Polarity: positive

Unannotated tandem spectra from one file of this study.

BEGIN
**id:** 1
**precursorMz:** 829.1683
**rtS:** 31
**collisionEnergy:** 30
m/z (Th)  height (%)
591.0722  41
315.0173  100
END

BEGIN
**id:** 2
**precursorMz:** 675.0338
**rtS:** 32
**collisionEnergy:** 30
m/z (Th)  height (%)
591.0722  51
315.0173  100
END

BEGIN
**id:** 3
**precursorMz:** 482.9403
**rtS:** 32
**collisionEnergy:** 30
m/z (Th)  height (%)
398.9787  6
315.0173  100
END

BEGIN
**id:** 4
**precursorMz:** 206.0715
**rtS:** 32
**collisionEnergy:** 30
m/z (Th)  height (%)
206.0719  100
149.1986  7
113.0747  8
107.7545  7
105.7927  7
87.7392  6
68.9545  7
67.3605  6
62.7962  7
56.4148  7
53.1540  6
END

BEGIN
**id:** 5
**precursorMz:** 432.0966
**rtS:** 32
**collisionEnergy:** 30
m/z (Th)  height (%)
315.0173  6
156.0421  100
END

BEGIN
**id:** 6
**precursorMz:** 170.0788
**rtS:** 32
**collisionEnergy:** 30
m/z (Th)  height (%)
170.0789  100
105.0036  15
93.0578  39
92.0500  49
86.9933  5
68.9630  4
63.0568  5
56.0667  4
56.0255  4
55.9351  5
END

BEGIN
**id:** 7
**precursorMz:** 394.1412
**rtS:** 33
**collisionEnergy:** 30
m/z (Th)  height (%)
295.0632  6
277.0520  3
156.0420  100
118.0864  4
74.0970  5
END

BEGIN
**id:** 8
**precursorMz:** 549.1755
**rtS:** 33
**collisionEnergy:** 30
m/z (Th)  height (%)
432.0965  6
273.1208  24
156.0420  100
END

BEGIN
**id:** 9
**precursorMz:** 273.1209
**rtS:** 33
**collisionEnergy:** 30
m/z (Th)  height (%)
156.0420  100
END

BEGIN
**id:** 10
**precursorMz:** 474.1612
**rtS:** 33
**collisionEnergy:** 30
m/z (Th)  height (%)
273.1208  45
156.0420  100
END

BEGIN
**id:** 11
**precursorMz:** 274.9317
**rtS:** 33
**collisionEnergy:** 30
m/z (Th)  height (%)
274.9314  100
81.9250  25
73.0596  27
66.0550  24
65.9842  23
60.0341  29
52.9618  24
END

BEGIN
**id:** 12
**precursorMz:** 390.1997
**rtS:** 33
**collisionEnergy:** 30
m/z (Th)  height (%)
273.1208  16
156.0420  100
END

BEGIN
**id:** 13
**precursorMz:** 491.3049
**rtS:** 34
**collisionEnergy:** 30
m/z (Th)  height (%)
257.1471  100
140.0682  80
END

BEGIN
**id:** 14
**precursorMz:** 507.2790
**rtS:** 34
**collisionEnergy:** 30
m/z (Th)  height (%)
273.1207  50
156.0419  100
END

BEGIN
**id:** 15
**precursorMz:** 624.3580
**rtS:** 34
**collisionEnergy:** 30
m/z (Th)  height (%)
390.1999  13
273.1208  70
156.0420  100
END

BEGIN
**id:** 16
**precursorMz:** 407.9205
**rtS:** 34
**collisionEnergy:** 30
m/z (Th)  height (%)
390.8931  40
384.8416  28
372.8836  100
294.7078  8
275.8504  7
235.8082  7
161.1102  7
151.8510  7
123.8534  8
100.9809  7
87.0798  8
81.9132  7
68.0473  8
56.9101  7
END

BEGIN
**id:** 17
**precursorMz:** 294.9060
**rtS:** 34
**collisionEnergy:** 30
m/z (Th)  height (%)
294.9058  100
284.0680  1
283.8971  3
276.8949  3
275.8468  2
227.0499  5
209.2019  2
170.1392  1
62.0859  1
54.9326  2
END

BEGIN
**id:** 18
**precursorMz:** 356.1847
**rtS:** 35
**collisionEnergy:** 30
m/z (Th)  height (%)
118.0865  100
END

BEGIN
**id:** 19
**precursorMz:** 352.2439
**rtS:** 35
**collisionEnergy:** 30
m/z (Th)  height (%)
235.1649  32
118.0864  100
END

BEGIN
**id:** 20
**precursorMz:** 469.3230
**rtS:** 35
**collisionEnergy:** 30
m/z (Th)  height (%)
406.2186  2
285.3176  2
235.1649  45
118.0863  100
END

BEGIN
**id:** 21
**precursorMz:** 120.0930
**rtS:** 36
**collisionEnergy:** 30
m/z (Th)  height (%)
120.0912  100
61.0804  1
61.0741  1
60.0771  3
60.0726  1
59.0737  16
59.0693  2
58.0659  14
END

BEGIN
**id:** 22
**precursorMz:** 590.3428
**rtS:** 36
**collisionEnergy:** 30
m/z (Th)  height (%)
352.2439  2
235.1649  71
118.0864  100
END

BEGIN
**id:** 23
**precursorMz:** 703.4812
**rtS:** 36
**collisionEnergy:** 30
m/z (Th)  height (%)
469.3226  8
352.2437  49
235.1649  100
118.0863  73
END

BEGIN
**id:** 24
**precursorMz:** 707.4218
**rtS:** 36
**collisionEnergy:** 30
m/z (Th)  height (%)
352.2437  26
235.1649  100
118.0863  100
END

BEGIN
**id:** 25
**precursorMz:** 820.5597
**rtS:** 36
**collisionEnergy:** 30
m/z (Th)  height (%)
469.3228  27
352.2439  43
235.1650  100
118.0864  89
END

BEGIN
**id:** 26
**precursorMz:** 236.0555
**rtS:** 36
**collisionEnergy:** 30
m/z (Th)  height (%)
119.0897  89
118.0864  100
END

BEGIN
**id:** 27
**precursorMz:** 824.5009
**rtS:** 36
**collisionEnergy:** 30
m/z (Th)  height (%)
469.3226  4
352.2438  41
235.1649  75
118.0864  100
END

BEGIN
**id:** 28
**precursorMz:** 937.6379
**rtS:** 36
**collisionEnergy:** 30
m/z (Th)  height (%)
703.4800  3
586.4017  15
469.3229  44
352.2437  28
235.1649  100
END

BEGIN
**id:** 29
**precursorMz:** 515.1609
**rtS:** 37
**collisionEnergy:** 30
m/z (Th)  height (%)
366.9437  3
331.3045  3
295.0634  46
277.0626  100
151.0847  3
50.0490  3
END

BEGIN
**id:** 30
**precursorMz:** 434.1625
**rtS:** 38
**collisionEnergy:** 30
m/z (Th)  height (%)
239.1059  100
131.1180  6
END
